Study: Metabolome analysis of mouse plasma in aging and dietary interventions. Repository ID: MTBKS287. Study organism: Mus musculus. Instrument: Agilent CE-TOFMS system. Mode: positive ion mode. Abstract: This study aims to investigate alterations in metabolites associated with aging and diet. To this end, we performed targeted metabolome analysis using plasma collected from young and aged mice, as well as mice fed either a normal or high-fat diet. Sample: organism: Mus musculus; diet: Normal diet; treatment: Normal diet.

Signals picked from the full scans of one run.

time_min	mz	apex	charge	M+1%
39.18	64.980	2.6e3	-	-
39.24	68.017	4.1e3	-	-
39.24	162.996	3.5e3	-	-
39.24	75.045	3.0e3	-	-
39.25	64.938	2.3e3	-	-
39.26	165.063	6.7e3	-	-
39.26	182.038	2.5e3	-	-
39.27	83.149	2.6e3	-	-
39.29	84.077	2.2e3	-	-
39.32	107.069	3.9e3	-	-
39.32	67.026	3.1e3	-	-
39.33	385.291	2.6e3	-	-
39.35	161.054	3.3e3	-	-
39.36	163.002	3.5e3	-	-
39.38	93.024	6.9e3	-	-
39.38	116.986	4.6e3	-	-
39.41	135.024	3.7e3	-	-
39.41	84.959	2.6e3	-	-
39.41	67.465	2.2e3	-	-
39.42	153.031	7.6e3	-	-
39.42	66.592	4.9e3	-	-
39.42	97.172	3.8e3	-	-
39.42	87.081	2.9e3	-	-
39.42	203.078	2.7e3	-	-
39.43	66.446	5.5e3	-	-
39.43	267.235	2.5e3	-	-
39.43	251.073	2.5e3	-	-
39.45	425.213	7.2e3	-	-
39.45	197.229	2.4e3	-	-
39.46	67.427	2.4e3	-	-
39.47	66.277	6.9e3	-	-
39.48	267.228	2.5e3	-	-
39.51	75.075	5.1e3	-	-
39.52	457.353	2.9e3	-	-
39.53	153.031	7.0e3	-	-
39.53	64.016	2.7e3	-	-
39.53	251.080	2.4e3	-	-
39.54	66.625	4.4e3	-	-
39.55	66.653	4.2e3	-	-
39.55	67.531	2.3e3	-	-
39.56	67.219	3.0e3	-	-
39.58	135.028	3.4e3	-	-
39.58	195.028	2.3e3	-	-
39.59	129.029	7.3e3	-	-
39.59	297.239	2.8e3	-	-
39.61	65.991	8.8e3	-	-
39.62	153.035	7.8e3	-	-
39.63	425.220	6.3e3	-	-
39.63	130.051	4.1e3	-	-
39.63	64.928	2.4e3	-	-
39.65	97.221	2.3e3	-	-
39.66	66.253	8.0e3	-	-
39.66	66.352	6.1e3	-	-
39.66	68.023	4.3e3	-	-
39.66	64.980	2.6e3	-	-
39.68	116.986	5.0e3	-	-
39.68	97.173	3.7e3	-	-
39.71	457.346	2.7e3	-	-
39.71	83.149	2.5e3	-	-
39.71	87.084	2.3e3	-	-
39.72	75.078	5.5e3	-	-
39.75	67.026	3.1e3	-	-
39.75	68.069	2.5e3	-	-
39.75	165.015	2.5e3	-	-
39.76	153.035	6.5e3	-	-
39.76	161.055	3.3e3	-	-
39.76	197.224	2.4e3	-	-
39.76	195.028	2.4e3	-	-
39.77	135.024	3.7e3	-	-
39.78	129.029	8.0e3	-	-
39.78	66.997	3.2e3	-	-
39.81	66.230	8.4e3	-	-
39.84	425.213	6.5e3	1	21
39.84	107.069	3.6e3	-	-
39.84	87.081	2.4e3	-	-
39.85	129.033	7.5e3	-	-
39.85	68.019	4.5e3	-	-
39.85	251.074	2.7e3	-	-
39.85	83.149	2.6e3	-	-
39.85	97.212	2.4e3	-	-
39.88	66.955	3.2e3	-	-
39.91	153.031	6.7e3	-	-
39.91	68.017	4.1e3	-	-
39.92	182.033	3.4e3	-	-
39.92	251.080	2.7e3	-	-
39.93	162.996	5.2e3	-	-
39.93	135.024	3.6e3	-	-
39.93	84.961	2.9e3	-	-
39.93	101.009	2.5e3	-	-
39.93	177.012	2.4e3	-	-
39.93	67.399	2.3e3	-	-
39.94	93.020	6.3e3	-	-
39.94	267.229	2.7e3	-	-
39.97	129.033	7.7e3	-	-
39.98	67.181	3.2e3	-	-
39.99	69.000	5.6e3	-	-
40.01	165.059	5.1e3	-	-
40.01	68.017	4.4e3	-	-
40.04	93.024	6.1e3	-	-
40.04	313.016	4.2e3	1	17
40.04	84.961	3.7e3	-	-
40.04	251.018	3.2e3	-	-
40.04	135.025	3.1e3	-	-
40.04	64.016	2.8e3	-	-
40.04	251.067	2.6e3	-	-
40.04	195.028	2.3e3	-	-
40.05	83.149	2.6e3	-	-
40.05	122.059	2.3e3	-	-
40.06	331.031	3.9e3	-	-
40.07	233.006	5.5e3	-	-
40.07	64.980	2.6e3	-	-
40.07	212.030	2.2e3	-	-
40.08	116.986	4.3e3	-	-
40.08	84.077	2.3e3	-	-
40.09	67.261	2.7e3	-	-
40.09	267.228	2.4e3	-	-
40.12	68.020	4.0e3	-	-
40.12	97.171	3.7e3	-	-
40.12	297.239	2.8e3	-	-
40.13	93.020	6.5e3	-	-
40.14	66.860	3.5e3	-	-
40.17	67.011	3.1e3	-	-
40.18	67.138	4.0e3	-	-
40.18	107.073	3.5e3	-	-
40.18	135.024	3.3e3	-	-
40.19	84.077	2.5e3	-	-
40.19	97.212	2.4e3	-	-
40.21	66.418	5.7e3	-	-
40.21	75.045	2.3e3	-	-
40.22	66.019	8.6e3	-	-
40.22	107.069	3.8e3	-	-
40.22	67.295	2.5e3	-	-
40.23	129.033	7.2e3	-	-
40.23	421.354	2.5e3	-	-
40.24	64.933	2.3e3	-	-
40.24	267.234	2.2e3	-	-
40.25	68.020	3.9e3	-	-
40.25	64.840	2.2e3	-	-
40.27	66.230	7.9e3	-	-
40.27	67.361	2.4e3	-	-
40.32	66.427	5.8e3	-	-
40.32	297.246	2.5e3	-	-
40.33	65.987	8.7e3	-	-
40.33	66.785	3.8e3	-	-
40.33	107.069	3.8e3	-	-
40.33	197.229	2.3e3	-	-
40.34	129.029	8.2e3	-	-
40.35	117.006	2.7e3	-	-
40.36	116.986	4.7e3	-	-
40.37	135.028	3.0e3	-	-
40.38	385.291	2.7e3	-	-
40.38	101.009	2.4e3	-	-
40.39	66.484	5.3e3	-	-
40.41	66.516	4.9e3	-	-
40.41	134.039	2.7e3	-	-
40.42	135.024	3.4e3	-	-
40.43	97.170	3.6e3	-	-
40.44	68.997	5.6e3	-	-
40.44	251.080	2.3e3	-	-
40.46	67.181	3.4e3	-	-
40.46	195.028	2.3e3	-	-
40.48	93.019	6.5e3	-	-
40.48	66.870	3.4e3	-	-
40.48	84.959	2.4e3	-	-
40.49	107.072	3.5e3	-	-
40.51	68.017	3.8e3	-	-
40.51	164.985	2.3e3	-	-
40.51	67.465	2.2e3	-	-
40.52	67.021	3.4e3	-	-
40.52	195.033	2.2e3	-	-
40.53	162.996	4.4e3	-	-
40.53	84.962	2.3e3	-	-
40.55	116.996	4.7e3	-	-
40.55	165.015	2.7e3	-	-
40.56	66.945	3.3e3	-	-
40.56	197.224	2.4e3	-	-
40.57	66.230	7.8e3	-	-
40.57	87.080	3.0e3	-	-
40.58	75.045	2.4e3	-	-
40.58	267.234	2.2e3	-	-
40.61	161.054	3.5e3	-	-
40.62	65.996	8.5e3	-	-
40.63	425.213	6.5e3	-	-
40.63	67.021	3.3e3	-	-
40.64	67.475	2.3e3	-	-
40.65	251.074	2.6e3	-	-
40.66	162.996	3.9e3	-	-
40.66	67.427	2.4e3	-	-
40.69	67.171	3.4e3	-	-
40.73	64.019	3.3e3	-	-
40.73	67.257	2.7e3	-	-
40.73	84.962	2.4e3	-	-
40.74	153.031	7.0e3	-	-
40.74	135.023	4.1e3	-	-
40.74	66.700	4.0e3	-	-
40.74	67.370	2.5e3	-	-
40.74	137.032	2.3e3	-	-
40.75	68.022	4.1e3	-	-
40.78	67.219	3.0e3	-	-
40.78	101.009	2.4e3	-	-
